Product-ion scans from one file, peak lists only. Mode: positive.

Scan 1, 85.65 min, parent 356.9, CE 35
ProductMz	norm. int.
285.1	13.7
286.0	36.8
286.9	25.4
313.1	18.0
314.1	18.9
315.9	13.2
328.2	16.4
329.1	13.7
330.8	15.3
334.0	14.9
338.2	44.5
339.0	77.1
345.4	15.5
346.7	14.3
347.6	13.7
348.5	13.7
354.2	23.0
356.8	100.0

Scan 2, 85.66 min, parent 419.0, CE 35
ProductMz	norm. int.
291.6	21.4
333.1	20.2
345.1	29.1
356.2	21.9
358.1	29.8
359.0	22.9
362.2	21.9
374.2	46.7
375.1	41.0
376.2	75.5
378.2	32.5
390.1	23.0
391.5	19.7
392.7	20.1
400.2	78.5
401.3	100.0
409.1	42.6
418.9	32.5

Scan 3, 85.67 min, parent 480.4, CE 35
ProductMz	norm. int.
267.1	20.9
294.9	19.9
317.4	64.0
338.9	28.1
351.2	100.0
352.3	24.6
365.5	20.2
366.5	48.3
368.6	23.4
369.3	28.7
406.3	19.2
435.4	50.9
436.4	39.9
460.7	31.6
462.5	40.7
463.6	19.2
465.5	23.5
472.0	21.5

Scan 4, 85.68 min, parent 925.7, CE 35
ProductMz	norm. int.
460.4	30.6
575.5	25.8
688.5	73.6
689.6	24.1
695.0	37.9
695.7	27.7
751.8	21.9
796.1	17.6
802.3	26.5
803.6	43.5
804.7	18.4
813.2	24.7
833.7	19.3
839.7	48.7
859.3	50.8
862.8	100.0
907.8	38.3
913.6	33.9

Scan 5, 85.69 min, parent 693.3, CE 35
ProductMz	norm. int.
267.1	29.7
295.1	67.6
296.2	8.3
318.2	15.0
321.2	7.1
349.2	11.8
351.3	7.9
366.2	9.4
394.1	78.1
395.3	11.1
420.4	10.2
437.3	44.5
461.1	27.6
465.2	100.0
466.3	16.2
496.3	10.1
546.0	12.3
676.5	15.0

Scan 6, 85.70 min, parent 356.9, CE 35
ProductMz	norm. int.
268.1	25.1
269.0	17.1
283.1	16.5
285.1	21.2
286.0	24.8
287.0	28.1
297.2	17.1
300.6	15.1
313.1	39.7
314.2	16.3
321.3	14.3
328.9	26.3
338.1	35.0
339.1	100.0
347.0	21.7
347.7	15.1
351.7	14.1
356.6	83.7

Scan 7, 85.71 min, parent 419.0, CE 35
ProductMz	norm. int.
226.9	36.5
290.1	25.2
344.3	51.1
349.8	28.8
358.6	28.7
359.3	30.5
361.2	28.1
363.2	48.0
374.0	34.3
374.9	64.3
376.6	51.3
391.2	27.4
399.7	37.8
400.3	93.0
401.2	100.0
402.4	50.6
409.7	39.4
419.0	39.3

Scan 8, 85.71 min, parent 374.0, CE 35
ProductMz	norm. int.
247.1	27.1
291.5	22.8
317.9	31.1
329.2	24.5
331.2	24.6
331.9	43.6
333.1	26.6
346.8	26.2
347.7	33.3
350.8	32.3
355.3	76.6
356.1	64.2
360.4	26.1
362.8	32.5
364.0	29.4
364.7	75.0
368.4	40.4
374.0	100.0

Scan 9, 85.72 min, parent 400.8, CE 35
ProductMz	norm. int.
265.1	100.0
272.2	13.8
329.0	12.8
331.0	17.7
339.6	13.0
342.7	17.6
344.0	22.5
345.2	16.7
356.2	26.4
357.0	18.6
374.1	16.1
376.7	18.4
382.4	63.0
383.3	86.6
384.8	38.3
386.0	15.8
395.0	17.0
401.0	21.7

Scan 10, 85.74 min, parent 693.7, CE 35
ProductMz	norm. int.
267.2	27.8
295.2	64.8
296.1	8.5
318.2	14.8
349.2	14.2
351.4	7.6
366.2	8.3
394.2	76.8
395.3	13.6
420.3	9.6
437.2	39.6
438.4	8.7
461.1	26.9
465.3	100.0
466.3	17.9
496.6	12.8
546.1	14.0
676.4	14.6

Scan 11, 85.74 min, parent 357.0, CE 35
ProductMz	norm. int.
229.8	20.2
269.0	13.4
283.0	19.3
285.2	13.6
286.9	23.3
296.8	12.7
312.4	22.8
316.1	17.9
328.4	12.8
330.0	17.2
331.0	17.7
333.8	15.8
334.9	15.7
338.2	19.6
339.1	100.0
342.6	17.6
354.4	16.9
356.9	79.0

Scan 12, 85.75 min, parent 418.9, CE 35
ProductMz	norm. int.
193.0	22.9
300.5	23.8
330.2	23.3
345.5	23.0
347.6	36.8
348.9	29.8
357.8	23.0
359.0	29.2
362.7	22.1
374.4	51.1
375.6	33.8
376.4	22.5
392.6	48.7
400.2	90.4
401.2	100.0
402.3	36.5
410.0	28.1
419.1	31.4

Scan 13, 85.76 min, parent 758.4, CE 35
ProductMz	norm. int.
298.9	28.2
385.2	29.6
475.4	69.2
499.3	34.8
565.5	65.8
615.9	27.9
681.4	35.3
684.6	28.8
685.8	76.9
715.2	22.7
739.4	26.1
740.6	100.0
741.6	24.2
743.7	41.8
745.0	29.4
746.2	68.1
748.5	77.9
749.2	76.9

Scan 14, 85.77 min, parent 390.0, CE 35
ProductMz	norm. int.
241.9	8.9
260.3	6.5
297.4	9.7
332.2	6.5
334.0	46.3
345.3	17.0
346.1	11.1
347.2	8.5
348.1	8.7
362.8	8.1
363.8	21.6
369.2	7.0
371.4	100.0
372.3	21.5
373.1	7.4
375.5	9.3
380.9	14.4
381.9	6.9

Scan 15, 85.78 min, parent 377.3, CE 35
ProductMz	norm. int.
289.9	21.6
303.2	22.3
305.1	31.9
305.8	19.4
319.2	30.2
322.1	25.5
331.9	30.2
332.8	100.0
334.1	93.8
348.9	22.9
350.1	24.9
359.0	30.2
360.3	33.1
365.3	21.6
366.9	18.0
367.9	29.5
369.0	17.6
374.4	26.4

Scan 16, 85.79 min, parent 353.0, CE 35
ProductMz	norm. int.
282.1	27.6
292.7	11.6
294.9	8.7
308.1	16.1
308.9	33.3
310.7	20.0
312.0	34.0
326.7	16.5
328.8	12.1
329.9	100.0
334.2	16.9
335.2	30.7
341.2	9.9
342.9	21.9
343.6	11.8
346.7	9.7
347.5	33.8
352.7	42.5

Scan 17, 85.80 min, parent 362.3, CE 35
ProductMz	norm. int.
236.0	10.4
288.1	11.8
289.9	14.9
292.9	11.3
305.6	11.8
316.9	14.4
317.9	100.0
318.9	41.3
321.7	11.6
334.9	27.7
335.8	26.0
336.8	12.9
338.9	14.7
339.9	18.5
344.2	39.7
345.2	15.8
352.9	11.4
362.0	31.6

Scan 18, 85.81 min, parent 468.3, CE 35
ProductMz	norm. int.
320.1	49.2
377.8	100.0
379.0	41.6
391.8	34.3
394.3	36.0
395.8	36.8
408.1	51.2
408.8	98.9
411.8	26.0
423.5	36.1
424.3	28.8
425.3	28.0
426.4	45.8
450.1	99.4
453.0	48.5
457.3	39.0
459.5	71.0
467.9	71.8

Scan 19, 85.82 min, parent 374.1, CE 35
ProductMz	norm. int.
248.1	29.6
300.3	35.3
316.9	32.5
329.1	52.9
329.8	38.1
331.0	30.1
332.0	37.5
333.8	33.1
348.1	40.9
351.9	39.7
355.8	61.9
356.5	45.1
359.6	52.5
364.6	81.0
369.3	29.3
370.5	35.6
371.6	32.0
373.7	100.0

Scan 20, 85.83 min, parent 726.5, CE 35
ProductMz	norm. int.
460.5	37.1
485.2	29.3
575.5	52.6
633.7	31.2
637.5	32.6
660.5	28.2
665.2	89.1
683.4	66.7
708.1	63.8
708.9	33.9
709.6	37.6
710.7	49.5
712.6	47.8
713.5	32.1
714.3	100.0
715.0	63.1
716.0	53.0
716.9	83.8

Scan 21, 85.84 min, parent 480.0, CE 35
ProductMz	norm. int.
317.1	18.7
317.8	32.3
351.2	66.6
352.2	16.5
367.7	20.6
417.5	25.2
421.5	18.7
435.5	63.6
437.0	22.5
439.0	24.7
451.8	17.4
461.3	100.0
462.4	59.1
464.3	18.1
471.2	21.2
472.0	26.1
473.0	15.8
480.3	26.9

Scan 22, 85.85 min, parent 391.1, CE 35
ProductMz	norm. int.
317.8	37.6
332.9	67.7
334.1	95.5
335.1	64.3
346.0	36.4
346.9	83.6
347.9	54.4
362.0	63.8
364.3	45.5
365.9	46.5
367.9	41.4
372.3	100.0
373.3	74.5
376.0	44.2
380.7	40.1
381.8	49.5
382.6	61.9
390.7	82.2

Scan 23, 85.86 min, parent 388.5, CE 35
ProductMz	norm. int.
296.3	13.5
314.0	10.7
332.1	16.0
344.1	13.0
344.8	10.5
347.9	9.3
352.5	10.7
361.2	15.2
362.5	16.4
363.7	12.2
365.8	9.3
370.3	100.0
371.3	14.2
374.0	9.0
378.0	9.6
379.1	13.4
385.7	8.6
386.9	10.0

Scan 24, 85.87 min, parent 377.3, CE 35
ProductMz	norm. int.
250.0	15.9
304.9	18.2
305.8	18.6
321.1	28.1
332.1	18.8
332.9	100.0
333.9	54.3
350.5	32.0
351.7	17.9
353.9	13.8
358.0	16.1
359.3	39.3
360.3	15.6
365.5	19.5
366.9	22.3
367.9	23.2
371.4	18.2
372.4	14.3

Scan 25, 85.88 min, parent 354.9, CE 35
ProductMz	norm. int.
266.9	30.5
269.0	10.7
282.8	12.0
285.0	100.0
297.1	11.5
309.5	15.6
310.8	37.3
326.8	19.7
328.9	15.5
330.8	10.4
332.0	28.3
336.1	47.0
337.1	30.3
339.2	10.0
344.8	46.0
345.9	12.6
351.4	10.4
355.0	56.5

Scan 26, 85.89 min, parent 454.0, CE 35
ProductMz	norm. int.
242.0	12.4
262.1	25.8
276.0	12.6
288.1	24.9
306.1	100.0
318.3	18.1
363.9	55.0
380.0	17.4
381.4	14.9
396.1	10.9
409.0	15.1
410.0	19.9
413.1	12.5
425.9	14.5
435.6	21.9
436.3	39.9
437.3	20.4
439.1	16.3

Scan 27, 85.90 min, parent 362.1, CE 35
ProductMz	norm. int.
289.8	25.7
307.4	12.0
316.9	34.3
317.8	100.0
318.9	49.6
320.0	13.2
321.0	15.2
325.0	15.9
333.9	12.0
334.9	41.4
335.8	28.0
336.6	13.9
339.8	14.8
344.0	64.1
351.8	12.4
353.4	20.0
356.8	24.8
362.0	31.9

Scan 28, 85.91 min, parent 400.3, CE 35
ProductMz	norm. int.
272.9	27.2
327.9	34.6
336.0	32.4
344.2	41.4
345.9	37.7
356.0	43.7
357.1	30.5
357.7	24.7
372.8	42.5
373.7	36.5
374.8	36.5
376.9	25.8
382.3	100.0
385.0	31.1
391.0	61.5
391.8	21.8
393.7	38.7
394.6	29.1

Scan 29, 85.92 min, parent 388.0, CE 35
ProductMz	norm. int.
126.8	24.0
258.9	23.9
281.1	37.5
327.0	19.2
332.0	24.9
344.1	15.3
345.0	32.6
359.7	17.8
361.0	31.2
361.9	34.0
367.5	16.1
369.2	100.0
370.1	51.6
379.1	20.8
381.3	16.5
383.0	22.2
385.2	18.1
387.9	43.5

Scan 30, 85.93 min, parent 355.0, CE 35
ProductMz	norm. int.
267.0	33.8
268.9	16.2
282.9	21.0
284.8	100.0
311.0	45.8
314.0	17.3
326.8	24.2
328.9	23.0
331.9	58.1
336.3	21.5
337.0	63.3
339.1	15.7
344.1	16.7
344.8	38.8
345.9	21.0
349.9	14.7
352.3	24.4
354.8	98.7

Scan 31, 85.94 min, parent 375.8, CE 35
ProductMz	norm. int.
246.5	26.7
293.1	31.4
314.2	22.5
315.4	25.4
317.1	36.3
318.1	32.8
330.8	63.3
332.0	67.1
332.9	60.9
334.8	29.4
349.8	37.1
353.0	36.6
357.2	100.0
358.3	69.5
361.6	24.5
365.1	33.7
366.4	32.4
375.7	56.2

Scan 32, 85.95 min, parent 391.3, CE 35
ProductMz	norm. int.
317.7	36.1
328.7	36.0
332.0	32.3
335.2	59.4
337.5	33.4
346.0	37.3
346.9	93.2
347.7	48.0
363.9	39.6
364.7	33.8
367.9	43.6
372.6	100.0
373.5	71.1
377.0	64.3
379.9	47.6
381.8	73.1
382.9	38.0
390.9	85.5

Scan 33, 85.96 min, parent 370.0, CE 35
ProductMz	norm. int.
228.8	14.0
298.0	19.5
299.9	18.6
326.0	28.3
327.1	25.7
328.3	18.7
332.9	17.6
346.7	16.0
351.3	100.0
352.2	32.2
354.9	24.1
357.9	25.8
358.9	13.0
360.9	32.0
363.5	34.0
364.4	13.5
365.9	14.6
369.9	25.1

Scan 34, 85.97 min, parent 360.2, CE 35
ProductMz	norm. int.
287.9	16.2
288.9	16.7
290.2	21.5
299.9	17.7
301.9	15.9
315.1	21.1
315.9	53.4
317.0	26.3
318.4	32.5
332.0	19.7
333.0	27.7
337.8	48.4
342.1	33.8
342.7	42.0
350.2	15.7
351.0	24.7
359.8	100.0
360.5	19.3

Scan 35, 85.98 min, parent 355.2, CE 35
ProductMz	norm. int.
267.1	49.4
268.7	24.7
282.8	19.9
285.0	100.0
293.0	9.7
310.8	34.9
311.7	16.6
313.0	10.4
326.7	18.5
327.9	11.4
328.6	15.2
329.8	11.9
330.8	10.3
331.9	18.0
337.1	46.1
344.7	38.1
345.8	24.2
355.0	74.4

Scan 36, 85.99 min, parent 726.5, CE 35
ProductMz	norm. int.
575.6	61.6
598.4	33.6
615.9	46.6
633.8	91.9
661.6	44.7
664.5	39.9
682.6	46.5
683.3	40.5
707.9	75.0
708.6	43.4
710.0	70.8
711.2	91.5
712.2	62.5
713.3	80.3
714.0	100.0
715.0	84.7
716.2	38.4
717.0	37.3

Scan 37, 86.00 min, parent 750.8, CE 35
ProductMz	norm. int.
467.4	32.0
468.3	27.9
473.5	33.7
475.5	46.9
485.5	40.1
565.6	38.5
588.5	43.2
613.5	39.6
616.0	31.2
622.0	27.7
661.5	56.4
665.4	100.0
666.2	41.8
678.3	28.5
686.3	31.5
732.5	39.2
733.4	48.2
738.4	37.3

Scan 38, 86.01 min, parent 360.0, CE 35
ProductMz	norm. int.
284.9	22.0
285.8	34.6
288.2	23.6
300.0	24.3
304.2	31.3
316.0	57.3
317.0	33.7
323.9	21.5
333.0	22.6
333.8	32.7
334.7	41.5
336.9	22.5
341.2	54.4
342.3	92.6
345.3	29.9
347.8	22.5
350.0	21.9
360.0	100.0

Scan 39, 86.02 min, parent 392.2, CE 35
ProductMz	norm. int.
302.8	24.3
304.0	27.2
317.7	43.0
319.9	25.4
335.2	44.5
336.1	25.0
346.9	39.8
347.9	54.4
348.9	28.8
365.8	36.3
366.9	30.6
369.8	27.9
373.4	100.0
374.3	82.0
382.6	55.9
383.5	52.6
389.6	26.3
391.9	47.4

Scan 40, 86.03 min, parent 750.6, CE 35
ProductMz	norm. int.
294.9	33.3
467.4	32.2
468.2	33.7
473.5	40.9
475.3	81.4
485.3	49.2
588.4	64.9
596.6	42.8
613.5	41.7
622.1	42.6
661.3	55.5
665.5	100.0
686.2	44.9
732.5	46.1
733.3	36.1
735.3	33.5
737.8	57.3
738.5	60.8

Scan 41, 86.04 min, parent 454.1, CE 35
ProductMz	norm. int.
287.8	28.2
306.1	55.9
362.1	27.4
363.6	100.0
378.3	29.3
379.8	30.2
380.9	22.7
381.6	44.8
393.1	27.2
408.9	23.3
409.9	41.7
411.1	35.5
428.7	26.3
435.2	48.0
436.2	47.6
437.4	27.3
438.6	63.5
454.0	41.5

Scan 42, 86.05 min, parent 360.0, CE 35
ProductMz	norm. int.
286.1	21.5
295.5	21.9
300.1	22.9
316.0	35.3
316.9	33.0
317.9	26.9
331.9	26.3
333.8	26.3
336.9	19.1
341.1	36.5
342.2	54.8
350.3	60.9
351.3	20.1
354.1	20.7
354.8	18.8
355.7	22.2
357.1	19.5
359.7	100.0

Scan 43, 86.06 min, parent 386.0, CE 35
ProductMz	norm. int.
227.2	18.5
258.6	19.9
297.5	14.4
314.2	12.4
322.2	14.6
325.5	12.7
329.1	21.2
330.3	14.5
341.9	21.3
360.9	22.7
366.3	15.6
367.4	100.0
368.2	45.4
370.9	12.3
371.6	13.1
376.8	40.3
383.1	23.0
385.6	87.0

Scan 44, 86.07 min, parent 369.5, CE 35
ProductMz	norm. int.
211.0	16.3
251.0	21.0
281.0	19.4
297.4	22.9
298.3	26.0
325.1	32.5
325.9	28.1
326.9	18.7
327.9	20.3
333.3	26.2
341.3	21.6
342.7	20.7
345.1	16.5
351.1	100.0
352.2	27.2
354.0	20.5
357.7	20.5
363.8	21.5

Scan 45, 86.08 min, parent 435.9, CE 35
ProductMz	norm. int.
306.8	19.0
346.0	66.1
347.1	20.6
363.2	16.4
376.3	16.6
377.6	23.6
378.7	23.9
379.4	48.9
390.8	25.3
391.6	35.4
392.4	30.3
417.2	48.0
418.3	100.0
419.3	19.6
425.8	21.6
426.9	23.8
427.6	36.3
435.7	31.8

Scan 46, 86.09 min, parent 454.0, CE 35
ProductMz	norm. int.
278.0	14.6
288.1	24.9
306.0	65.1
362.1	18.9
363.9	100.0
377.9	14.1
381.5	53.3
393.1	25.6
398.0	16.8
409.8	35.4
410.7	22.9
425.2	14.6
427.6	17.6
435.5	43.6
436.5	43.8
438.9	38.9
441.7	16.6
454.4	21.6

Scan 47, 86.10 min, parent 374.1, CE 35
ProductMz	norm. int.
247.0	26.9
300.0	25.8
309.3	39.6
329.0	47.3
330.0	45.4
331.0	32.8
333.6	32.5
340.8	25.7
346.6	28.6
347.7	33.3
352.0	26.2
355.5	100.0
356.4	41.3
361.8	53.3
364.1	55.2
364.9	86.6
370.9	35.1
373.8	78.0

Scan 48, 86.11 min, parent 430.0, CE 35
ProductMz	norm. int.
293.1	7.0
301.1	6.6
325.7	9.0
340.9	57.5
342.1	29.5
358.0	14.0
358.7	100.0
359.8	29.6
369.4	7.6
385.1	13.9
386.3	9.0
387.0	8.3
388.9	7.3
400.8	9.3
406.9	11.7
411.3	31.7
412.2	29.7
420.5	26.3

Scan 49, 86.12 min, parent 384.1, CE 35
ProductMz	norm. int.
118.8	43.7
219.2	20.1
228.8	16.6
242.2	15.6
243.9	14.7
247.0	34.8
259.0	12.7
259.9	17.6
291.4	24.2
324.4	16.0
340.1	15.4
352.0	14.8
365.3	100.0
366.2	52.1
369.5	15.3
373.7	14.5
375.2	21.4
383.7	36.4

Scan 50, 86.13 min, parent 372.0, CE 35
ProductMz	norm. int.
300.0	31.4
302.0	27.4
307.9	35.7
315.2	37.1
316.2	24.4
327.0	30.7
328.2	37.8
330.0	22.5
331.2	21.8
335.1	22.1
344.7	31.1
347.9	23.3
349.0	22.1
353.2	100.0
354.3	58.5
362.0	40.4
362.8	43.5
371.8	69.2

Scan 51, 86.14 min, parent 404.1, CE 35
ProductMz	norm. int.
282.7	20.5
288.4	22.8
292.8	23.5
347.3	23.8
349.5	24.0
358.6	22.7
359.7	60.0
360.6	31.1
376.1	20.1
378.0	21.2
378.9	30.5
380.9	24.3
385.4	100.0
386.4	85.1
389.5	23.3
394.3	25.5
395.0	42.8
403.9	45.5

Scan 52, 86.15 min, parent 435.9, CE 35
ProductMz	norm. int.
285.2	33.2
331.9	36.8
344.2	21.1
346.0	94.1
364.0	33.0
366.7	22.1
372.0	25.0
376.2	40.9
377.6	33.9
378.7	26.1
379.4	100.0
392.2	24.1
408.9	21.6
417.4	72.2
418.4	42.2
426.7	20.6
427.6	28.2
435.9	59.1

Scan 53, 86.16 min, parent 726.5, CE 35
ProductMz	norm. int.
353.4	22.0
468.5	21.5
526.8	21.0
575.5	37.0
613.7	23.7
633.9	90.0
659.8	21.2
662.1	22.3
665.8	21.1
667.0	22.3
682.4	56.2
708.1	100.0
709.4	60.2
710.8	41.4
713.2	90.5
714.3	33.8
715.0	58.1
717.1	29.9

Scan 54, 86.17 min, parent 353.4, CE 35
ProductMz	norm. int.
281.0	24.7
288.4	22.8
308.1	25.3
309.2	82.4
310.0	28.4
310.9	26.8
311.9	45.2
324.9	27.5
326.1	31.2
326.9	28.4
329.9	100.0
335.0	67.6
336.2	42.7
341.9	23.7
344.2	51.9
345.4	37.2
347.6	44.0
350.5	27.5

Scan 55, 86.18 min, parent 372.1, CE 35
ProductMz	norm. int.
296.1	20.4
299.4	21.3
308.2	21.5
312.3	26.4
315.9	27.7
326.0	20.2
328.0	41.7
329.0	24.4
330.1	25.5
343.2	21.0
344.3	25.8
347.0	20.3
353.3	87.2
360.1	39.4
362.9	64.5
366.8	22.3
369.8	27.1
371.8	100.0

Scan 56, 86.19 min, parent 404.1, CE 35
ProductMz	norm. int.
288.0	29.6
290.1	17.7
317.1	21.6
331.9	30.9
347.4	39.2
358.8	21.0
360.0	21.2
361.0	29.8
362.0	22.1
362.9	24.6
376.1	25.0
377.5	53.6
378.7	34.1
385.1	100.0
386.2	57.0
393.0	17.0
394.8	61.8
397.5	30.5

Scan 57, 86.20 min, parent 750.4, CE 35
ProductMz	norm. int.
352.9	39.9
467.3	30.9
473.5	43.9
475.4	56.4
485.3	33.7
565.4	47.0
575.5	36.5
588.4	46.2
613.7	41.9
621.9	36.6
661.5	46.7
665.4	63.2
685.8	53.2
689.7	33.3
731.7	51.2
732.8	49.6
734.2	36.3
738.1	100.0

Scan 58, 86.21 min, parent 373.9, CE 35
ProductMz	norm. int.
187.1	34.8
302.2	34.9
313.3	43.6
315.5	45.2
317.9	28.0
329.1	58.4
330.1	69.0
332.9	46.6
334.0	27.6
348.7	26.2
355.3	100.0
356.2	58.2
362.3	61.8
364.8	83.4
365.6	28.8
367.6	50.0
370.9	34.5
374.0	87.5

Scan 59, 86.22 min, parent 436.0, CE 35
ProductMz	norm. int.
285.2	33.7
343.7	37.7
345.9	76.5
347.0	48.8
349.3	27.1
362.2	59.0
363.0	28.9
365.0	48.7
376.1	30.0
377.0	28.6
378.2	48.8
379.3	100.0
392.2	46.5
410.5	37.2
417.6	96.0
426.9	58.3
427.8	35.9
435.8	60.3

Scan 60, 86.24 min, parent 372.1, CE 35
ProductMz	norm. int.
243.8	25.4
254.1	24.0
258.0	24.6
299.4	26.4
301.6	26.8
311.8	27.5
328.0	34.2
329.0	30.3
330.2	27.0
331.1	25.1
344.8	39.9
347.2	28.4
349.0	27.1
353.2	83.5
354.2	100.0
359.9	69.4
362.9	65.3
365.3	24.4

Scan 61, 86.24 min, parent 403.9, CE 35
ProductMz	norm. int.
288.2	20.4
332.9	11.8
345.3	18.4
349.4	14.5
359.2	19.0
360.1	24.6
361.0	15.2
377.8	10.9
378.8	13.7
379.9	19.7
385.3	100.0
386.1	36.3
389.1	10.9
394.7	39.4
395.7	13.3
397.0	12.2
401.4	15.9
403.7	57.9

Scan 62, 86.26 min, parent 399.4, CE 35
ProductMz	norm. int.
263.1	22.4
288.9	22.4
324.7	22.9
327.1	29.3
334.8	30.8
343.4	20.9
355.1	18.2
356.1	41.8
358.2	23.1
370.8	20.0
371.9	17.7
381.0	100.0
382.2	21.2
384.8	19.7
389.0	23.4
390.3	65.7
393.1	25.8
399.2	52.4

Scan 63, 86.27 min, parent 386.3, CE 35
ProductMz	norm. int.
275.7	20.6
276.9	20.3
315.0	19.2
316.1	21.3
326.0	24.2
328.7	41.6
329.7	45.8
331.0	25.1
341.7	33.0
342.6	21.4
344.9	29.3
351.7	21.4
359.0	19.6
360.7	54.7
362.1	22.8
362.8	27.0
368.2	100.0
376.8	67.5

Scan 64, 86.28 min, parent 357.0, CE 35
ProductMz	norm. int.
266.7	17.6
284.7	20.6
286.0	20.3
286.9	43.7
295.3	19.8
301.1	29.5
313.2	33.1
314.1	19.1
330.3	18.2
333.8	16.6
338.3	32.3
339.3	83.8
345.3	17.9
346.6	20.1
347.4	16.5
348.1	16.4
354.8	18.1
356.8	100.0

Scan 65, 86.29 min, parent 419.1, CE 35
ProductMz	norm. int.
327.3	15.2
328.9	22.6
329.8	22.7
333.2	16.4
344.7	25.0
346.8	34.8
356.4	16.0
359.0	27.1
362.2	18.8
363.2	16.9
375.2	53.1
377.4	29.0
395.5	41.3
400.4	83.4
401.3	100.0
407.3	24.2
409.7	29.6
410.6	33.0

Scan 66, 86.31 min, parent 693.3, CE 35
ProductMz	norm. int.
267.2	31.3
295.2	61.0
318.2	10.6
321.1	9.0
349.3	12.0
366.2	10.4
394.1	78.0
420.3	11.1
437.3	45.1
460.9	29.9
465.2	100.0
466.2	8.8
496.3	10.3
648.5	8.9
674.8	9.4
676.3	19.4
677.7	10.0
680.7	10.2

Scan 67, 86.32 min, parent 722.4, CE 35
ProductMz	norm. int.
460.4	26.1
575.5	100.0
613.5	18.3
628.6	17.1
648.0	15.3
650.4	27.4
659.8	42.8
677.3	19.8
679.0	26.6
679.7	20.8
704.2	39.3
705.5	17.8
706.3	17.2
708.2	30.9
709.6	70.1
710.9	26.6
712.4	20.8
713.2	21.2

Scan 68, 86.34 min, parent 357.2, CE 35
ProductMz	norm. int.
285.0	40.3
285.9	43.1
287.0	100.0
300.8	47.6
312.7	65.8
313.9	62.7
314.9	32.1
319.0	40.4
329.1	31.1
330.1	44.8
331.4	31.3
333.8	52.5
334.8	62.2
339.1	95.7
342.4	38.5
347.8	57.5
354.2	53.0
355.0	33.7

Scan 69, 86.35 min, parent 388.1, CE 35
ProductMz	norm. int.
245.1	31.6
282.2	38.1
328.0	34.9
332.2	28.9
343.2	32.9
361.0	46.4
361.8	32.0
362.8	30.8
364.9	27.2
369.2	87.1
370.1	66.3
371.1	33.0
376.3	31.4
377.7	32.6
378.7	69.3
379.4	41.9
380.4	28.8
387.9	100.0

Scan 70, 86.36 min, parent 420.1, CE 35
ProductMz	norm. int.
274.8	24.1
329.9	41.3
331.2	25.5
346.9	17.9
347.6	32.9
360.1	26.4
361.1	18.7
363.9	20.4
375.3	27.9
376.3	23.0
378.8	30.2
391.8	18.1
400.5	17.5
401.5	52.2
402.3	100.0
410.8	30.1
411.4	21.8
419.8	49.1

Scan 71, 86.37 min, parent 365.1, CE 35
ProductMz	norm. int.
277.2	30.9
292.9	22.4
294.7	23.7
320.3	42.1
321.0	64.2
321.9	63.0
336.8	38.1
338.9	39.2
342.0	37.0
346.4	83.1
347.1	100.0
350.1	39.6
351.2	23.9
353.5	24.9
355.7	24.4
359.3	32.7
362.9	25.8
365.1	59.5

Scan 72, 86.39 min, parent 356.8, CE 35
ProductMz	norm. int.
241.8	19.6
267.0	23.9
268.0	18.0
285.0	43.4
285.9	100.0
286.9	38.9
300.1	19.9
301.0	20.3
313.1	17.4
330.2	17.6
333.9	18.2
338.2	75.4
339.1	47.0
344.4	18.2
346.8	21.0
347.9	25.6
353.7	28.5
356.8	69.2

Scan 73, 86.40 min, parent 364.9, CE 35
ProductMz	norm. int.
290.8	17.9
295.0	24.8
305.8	33.0
309.0	22.9
320.3	24.4
321.0	69.1
321.9	41.4
322.8	30.6
324.3	18.5
336.9	42.4
338.5	28.7
341.8	17.8
346.3	100.0
347.4	60.7
349.8	20.8
353.0	28.0
357.3	19.4
365.1	27.3

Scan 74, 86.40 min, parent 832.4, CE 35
ProductMz	norm. int.
587.9	27.3
604.4	37.5
633.3	23.2
663.1	26.7
702.2	25.4
741.5	31.8
751.5	34.5
758.1	28.0
766.4	51.4
769.5	46.6
789.4	34.7
792.6	24.1
809.1	25.8
814.0	38.5
815.8	69.5
817.0	43.3
819.0	100.0
820.6	53.5
